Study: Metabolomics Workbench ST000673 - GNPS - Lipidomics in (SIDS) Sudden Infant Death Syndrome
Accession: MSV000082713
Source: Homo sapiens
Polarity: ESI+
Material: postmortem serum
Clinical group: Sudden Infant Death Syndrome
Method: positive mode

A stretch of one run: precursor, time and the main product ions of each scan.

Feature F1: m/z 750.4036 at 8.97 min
mz_array = [750.4085, 709.3815, 617.1796, 88.1128]
intensity_array = [15, 100, 12, 4]

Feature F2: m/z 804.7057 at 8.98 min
mz_array = [804.6975, 802.1252, 801.9736, 787.6354, 745.4784, 621.4816, 601.5212, 575.5079, 573.4907, 545.4590, 519.4384, 493.4257, 414.2701, 413.2670, 185.0775, 184.0734, 102.1294, 88.1137]
intensity_array = [100, 1, 1, 1, 7, 4, 3, 1, 1, 1, 1, 6, 4, 3, 1, 6, 1, 12]

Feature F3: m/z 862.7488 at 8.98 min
mz_array = [862.7409, 845.7084, 845.6174, 827.7130, 824.6794, 809.7016, 804.5537, 789.6163, 780.5530, 775.6624, 775.6293, 761.5898, 760.6013, 760.5723, 617.5120, 616.4972, 615.4916, 603.5359, 601.5068, 599.5084, 591.4908, 589.4814, 577.5135, 575.5021, 573.4918, 571.4654, 564.4696, 563.4610, 551.5054, 549.4866, 548.4724, 545.4630, 545.4429, 387.3004, 261.2188, 184.0734]
intensity_array = [100, 14, 3, 58, 4, 5, 3, 13, 6, 3, 3, 25, 3, 4, 5, 4, 3, 5, 4, 5, 2, 6, 3, 8, 6, 8, 6, 8, 4, 11, 3, 3, 4, 4, 3, 5]

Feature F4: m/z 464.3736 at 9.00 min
mz_array = [464.3702, 447.3489, 447.3260, 447.1089, 446.3777, 434.8590, 434.3473, 429.3728, 413.8265, 405.3841, 343.0185, 280.1219, 171.1423, 74.0982]
intensity_array = [100, 5, 4, 4, 3, 3, 8, 4, 4, 3, 2, 2, 4, 65]

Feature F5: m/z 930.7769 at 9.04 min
mz_array = [930.7681, 913.7523, 895.7721, 895.7361, 877.7537, 877.7219, 872.7190, 843.7515, 843.7252, 829.7126, 829.6794, 799.6329, 657.5182, 639.4948, 633.5095, 631.4912, 629.4771, 603.5334, 577.5134, 517.3983, 477.3574, 293.2114, 184.0750, 88.1132]
intensity_array = [100, 5, 1, 4, 1, 1, 1, 1, 2, 3, 1, 1, 1, 1, 4, 20, 6, 10, 8, 1, 1, 2, 5, 1]

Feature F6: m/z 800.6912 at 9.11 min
mz_array = [783.6022, 782.7297, 765.6171, 756.5796, 741.5933, 741.5510, 718.5985, 718.5615, 715.5855, 709.5870, 533.3995, 521.4553, 393.2950, 392.2857, 391.2900, 185.0779, 184.0725, 88.1122]
intensity_array = [6, 34, 9, 8, 6, 6, 6, 4, 96, 6, 4, 8, 9, 18, 10, 8, 100, 20]

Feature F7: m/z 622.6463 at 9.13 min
mz_array = [622.6473, 620.6686, 605.6183, 605.5533, 605.5303, 604.6332, 604.6021, 587.6225, 587.5767, 548.5984, 548.5690, 529.4993, 527.2179, 369.3560, 354.3780, 286.3073, 268.2990, 264.2681, 254.2832, 254.2474, 141.0863, 88.1149, 83.0852]
intensity_array = [100, 1, 26, 7, 3, 22, 6, 1, 3, 4, 2, 2, 1, 7, 7, 3, 13, 3, 1, 1, 1, 4, 1]

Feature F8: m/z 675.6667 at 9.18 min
mz_array = [675.6628, 658.6370, 642.6660, 642.2835, 640.6259, 360.3505]
intensity_array = [9, 6, 14, 5, 100, 35]

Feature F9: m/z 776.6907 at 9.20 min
mz_array = [759.7319, 758.7284, 758.6215, 741.6629, 716.5793, 675.6988, 675.6660, 669.3510, 658.6362, 640.6281, 609.2424, 591.3751, 591.3517, 360.3741, 360.3495, 184.0721, 177.1117, 132.1381, 118.0875, 102.0904, 88.1131]
intensity_array = [16, 5, 3, 3, 8, 3, 24, 3, 5, 100, 5, 8, 7, 3, 15, 31, 6, 6, 3, 5, 7]

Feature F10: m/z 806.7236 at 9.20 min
mz_array = [806.7186, 702.6002, 623.5026, 603.5333, 575.5017, 547.4697, 519.4456, 184.0726, 88.1125, 88.0751]
intensity_array = [100, 3, 1, 9, 11, 4, 1, 12, 29, 1]

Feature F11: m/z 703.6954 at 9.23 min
mz_array = [703.6979, 685.5630, 640.6359, 503.4105, 184.0728, 125.0002]
intensity_array = [100, 2, 2, 2, 52, 2]

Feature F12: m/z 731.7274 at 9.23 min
mz_array = [731.7281, 714.6508, 714.5652, 713.7101, 713.6003, 713.4910, 640.6241, 619.4984, 370.3458, 265.2649, 264.2735, 184.0736, 74.0987]
intensity_array = [100, 2, 3, 3, 1, 1, 3, 2, 3, 2, 2, 38, 25]

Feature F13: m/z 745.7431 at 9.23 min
mz_array = [184.0726, 88.1133, 88.0769]
intensity_array = [5, 100, 12]

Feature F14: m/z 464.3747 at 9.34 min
mz_array = [464.3777, 447.3736, 447.3405, 429.3770, 429.0869, 223.0732, 219.1430, 149.0266, 88.1144, 74.0986]
intensity_array = [100, 7, 5, 12, 4, 3, 3, 3, 3, 94]

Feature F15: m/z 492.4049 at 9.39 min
mz_array = [492.4036, 475.2958, 419.2310, 363.1708, 307.1122, 251.0469, 102.1292]
intensity_array = [62, 16, 9, 11, 3, 4, 100]

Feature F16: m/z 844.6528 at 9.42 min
mz_array = [844.6519, 841.9650, 827.7667, 827.6718, 826.7067, 786.6019, 784.5126, 743.6093, 717.5820, 516.3981, 243.0825, 219.1724, 185.0738, 184.0727, 125.0000, 74.0984]
intensity_array = [100, 1, 1, 2, 1, 6, 1, 5, 1, 1, 1, 1, 1, 14, 1, 1]

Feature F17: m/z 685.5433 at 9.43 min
mz_array = [685.5483, 668.6072, 667.6090, 650.5965, 496.4341, 468.4222, 468.3998, 467.4178, 440.3915, 429.3759, 385.3503, 370.3543, 369.3511, 368.3329, 317.2100, 281.2483, 244.2141, 229.1936, 189.1650, 147.1194]
intensity_array = [100, 7, 3, 12, 1, 1, 2, 1, 2, 3, 1, 29, 23, 2, 13, 1, 2, 1, 1, 1]

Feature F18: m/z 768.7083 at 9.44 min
mz_array = [751.6385, 669.5607, 627.5072, 601.4891, 533.4352, 491.3853, 477.4488, 465.3697, 463.3588, 397.3107, 395.2981, 383.2929, 313.2917, 301.2893, 287.2022, 259.2416, 233.2247, 219.1367, 217.1947, 205.1229, 203.1794, 191.1791, 191.1068, 189.1640, 184.0735, 177.1633, 163.1476, 151.0753, 149.1315, 137.1344, 135.1150, 123.1169, 121.1005, 109.1007, 95.0873, 74.0988]
intensity_array = [100, 7, 6, 4, 7, 3, 5, 6, 5, 10, 6, 3, 3, 3, 5, 3, 4, 6, 5, 15, 5, 5, 26, 3, 9, 8, 7, 39, 7, 4, 5, 5, 4, 4, 4, 12]

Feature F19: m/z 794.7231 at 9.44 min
mz_array = [794.7190, 777.7486, 594.4442, 566.4303, 184.0729, 100.1129, 74.0989]
intensity_array = [100, 2, 1, 1, 3, 4, 18]

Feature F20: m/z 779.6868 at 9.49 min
mz_array = [779.6848, 762.6398, 744.6247, 726.6148, 474.3300, 473.3304, 222.0459, 221.0481, 59.0634]
intensity_array = [100, 2, 13, 1, 2, 1, 1, 1, 13]

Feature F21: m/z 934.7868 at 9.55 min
mz_array = [934.7931, 917.7269, 917.6098, 899.7421, 874.6108, 852.6897, 847.6976, 829.7072, 770.6392, 661.4835, 633.5106, 625.5229, 623.5024, 599.5018, 589.4786, 184.0735, 88.1133]
intensity_array = [100, 5, 1, 1, 1, 1, 2, 1, 1, 1, 1, 1, 14, 1, 1, 1, 5]

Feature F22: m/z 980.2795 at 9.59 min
mz_array = [980.2767, 963.7263, 822.6694, 655.5004, 503.1104, 429.0880, 415.0400, 355.0702, 341.0176, 295.1064, 291.2330, 281.0520, 221.0848]
intensity_array = [100, 49, 2, 5, 8, 10, 2, 8, 4, 2, 3, 8, 3]

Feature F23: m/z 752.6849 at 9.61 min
mz_array = [752.6799, 735.6315, 591.5294, 577.5220, 563.5010, 549.4891, 535.4711, 521.4548, 509.4575, 507.4399, 495.4367, 493.4241, 481.4234, 479.4085, 467.4092, 465.3943, 453.3941, 439.3793, 361.2776, 88.1132]
intensity_array = [100, 1, 1, 4, 7, 4, 21, 10, 2, 12, 1, 7, 4, 7, 9, 1, 22, 3, 1, 6]

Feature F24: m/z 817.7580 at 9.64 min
mz_array = [815.0964, 800.6848, 782.6757, 602.5209, 600.5070, 599.5042, 572.4771, 546.4609, 522.4602, 521.4565, 520.4438, 519.4412, 518.4296, 517.4264, 263.2383, 262.2257, 261.2224, 257.2123, 183.1750]
intensity_array = [4, 80, 16, 5, 100, 54, 4, 3, 59, 40, 88, 69, 55, 36, 5, 4, 8, 4, 3]

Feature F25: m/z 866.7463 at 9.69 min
mz_array = [849.6968, 649.5184, 625.5186, 623.5046, 621.4889, 593.5146, 569.4561, 567.4407, 545.4572, 521.4562, 519.4418, 339.2898, 311.2373, 293.2265]
intensity_array = [27, 27, 19, 10, 4, 4, 5, 27, 38, 100, 7, 8, 8, 4]

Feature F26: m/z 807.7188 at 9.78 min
mz_array = [807.7181, 748.5588, 720.5748, 624.5053, 185.0776, 184.0727, 59.0638]
intensity_array = [100, 1, 1, 1, 1, 6, 11]

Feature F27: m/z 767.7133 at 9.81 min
mz_array = [750.6675, 606.5547, 578.5234, 577.5173, 552.5078, 551.5026, 550.4906, 549.4889, 524.4748, 523.4728, 522.4598, 521.4572, 496.4449, 495.4431, 494.4297, 493.4255, 468.4129, 467.4096, 466.3994, 465.3928]
intensity_array = [5, 13, 55, 15, 8, 3, 62, 22, 9, 5, 59, 22, 16, 9, 78, 27, 100, 64, 9, 6]

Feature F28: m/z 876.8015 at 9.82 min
mz_array = [876.7964, 789.6160, 184.0723, 102.1290, 100.1134, 74.0986]
intensity_array = [100, 4, 2, 35, 1, 1]

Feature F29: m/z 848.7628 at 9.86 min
mz_array = [848.7593, 846.0742, 831.7218, 830.7200, 818.7145, 761.5888, 760.5787, 603.5115, 602.5049, 601.5161, 600.5112, 592.4326, 577.5008, 576.5288, 576.4966, 575.4945, 567.4306, 565.4252, 551.4898, 550.4822, 549.4804, 548.4711, 521.4539, 184.0730, 74.0979]
intensity_array = [100, 1, 3, 1, 1, 18, 3, 1, 1, 1, 1, 1, 3, 1, 2, 2, 1, 1, 3, 4, 4, 2, 1, 3, 6]

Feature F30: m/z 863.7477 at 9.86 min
mz_array = [846.7272, 762.5966, 590.4871, 578.5273, 577.5219, 576.5163, 552.5065, 551.5031, 550.4968, 197.0818, 89.1163, 88.1133]
intensity_array = [23, 4, 5, 5, 4, 3, 100, 54, 4, 7, 5, 55]
